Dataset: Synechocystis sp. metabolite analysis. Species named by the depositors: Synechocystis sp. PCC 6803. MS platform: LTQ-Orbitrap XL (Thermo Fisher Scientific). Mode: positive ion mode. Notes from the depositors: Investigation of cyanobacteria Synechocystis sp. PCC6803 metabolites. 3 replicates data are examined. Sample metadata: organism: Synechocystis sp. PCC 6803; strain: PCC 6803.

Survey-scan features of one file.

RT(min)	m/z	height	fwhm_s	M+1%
12.12	251.036	2.2e5	16	-
12.12	321.111	1.3e5	15	-
12.12	734.295	9.7e4	16	33
12.12	479.093	5.9e4	13	-
12.12	582.284	5.3e4	10	89
12.12	1152.636	3.8e4	32	52
12.12	535.270	3.5e4	10	-
12.17	175.108	1.3e5	19	-
12.17	402.104	6.8e4	16	-
12.17	317.066	5.8e4	16	-
12.17	726.360	4.6e4	12	-
12.17	1152.970	3.4e4	28	-
12.17	745.372	3.3e4	19	-
12.17	862.725	3.3e4	23	-
12.22	1774.963	9.3e4	16	111
12.22	248.113	4.1e4	31	-
12.22	1183.310	4.1e4	19	245
12.22	445.139	4.0e4	19	-
12.28	401.131	1.8e5	16	26
12.28	1402.124	1.4e5	29	18
12.28	188.057	8.4e4	22	-
12.28	810.380	4.5e4	40	48
12.28	593.160	3.8e4	16	-
12.28	1409.451	3.7e4	22	-
12.28	323.082	3.6e4	22	-
12.28	355.032	3.5e4	19	-
12.28	314.092	3.5e4	22	-
12.28	168.046	3.4e4	16	-
12.33	266.092	1.8e5	16	-
12.33	175.530	1.7e5	22	-
12.33	282.067	1.4e5	16	26
12.33	1226.340	1.3e5	13	159
12.33	190.385	1.2e5	22	-
12.33	393.142	1.1e5	16	27
12.33	272.134	1.0e5	19	-
12.33	1402.458	1.0e5	32	-
12.33	409.117	8.7e4	19	-
12.33	531.189	8.3e4	16	-
12.33	937.465	7.5e4	19	103
12.33	176.549	7.1e4	22	-
12.33	1402.793	6.7e4	29	-
12.33	526.234	6.0e4	13	-
12.33	163.060	5.7e4	16	-
12.33	1713.206	5.5e4	16	-
12.33	190.441	5.1e4	19	-
12.33	1051.344	4.6e4	32	112
12.33	562.119	4.3e4	16	-
12.33	1409.118	4.3e4	26	-
12.33	423.089	4.2e4	16	-
12.33	242.186	3.4e4	16	-
12.33	196.043	3.4e4	22	-
12.33	862.224	3.4e4	16	-
12.33	1409.785	3.2e4	22	-
12.39	159.555	2.4e5	22	-
12.39	190.274	1.6e5	22	-
12.39	856.481	1.6e5	22	71
12.39	190.329	1.6e5	22	-
12.39	1722.945	8.8e4	16	157
12.39	190.218	8.1e4	22	-
12.39	386.129	6.8e4	77	-
12.39	1401.122	6.2e4	26	288
12.39	1051.595	5.7e4	32	72
12.39	167.093	5.2e4	16	-
12.39	391.084	5.1e4	37	-
12.39	339.060	4.7e4	26	-
12.39	865.967	4.6e4	19	117
12.39	255.113	4.0e4	16	-
12.39	1123.621	3.9e4	35	-
12.39	345.077	3.8e4	19	-
12.39	1234.001	3.2e4	13	139
12.44	204.087	1.0e5	16	-
12.44	1016.416	1.0e5	16	36
12.44	1148.965	8.6e4	13	148
12.44	1712.706	7.3e4	16	-
12.44	866.218	5.1e4	26	68
12.44	874.444	4.1e4	13	-
12.44	1154.620	3.5e4	19	-
12.49	323.064	1.5e5	16	-
12.49	350.144	1.4e5	18	-
12.49	994.434	1.1e5	16	41
12.49	541.950	4.7e4	13	-
12.49	993.989	4.4e4	13	108
12.55	282.120	6.5e4	13	-
12.60	421.113	2.4e5	12	-
12.60	276.101	1.9e5	16	-
12.60	579.179	1.3e5	10	-
12.60	325.015	1.2e5	10	-
12.63	497.078	1.7e5	26	-
12.63	1371.703	1.7e5	9	-
12.63	1067.405	1.6e5	26	-
12.63	1371.369	1.6e5	24	-
12.63	1270.043	1.4e5	9	-
12.67	203.139	2.1e5	16	-
12.67	317.137	2.0e5	24	-
12.67	584.646	1.5e5	21	-
12.67	562.194	1.1e5	9	-
12.70	1624.445	2.2e5	19	-
12.70	688.219	2.1e5	19	-
12.70	688.164	1.8e5	19	-
12.70	821.698	1.5e5	21	-
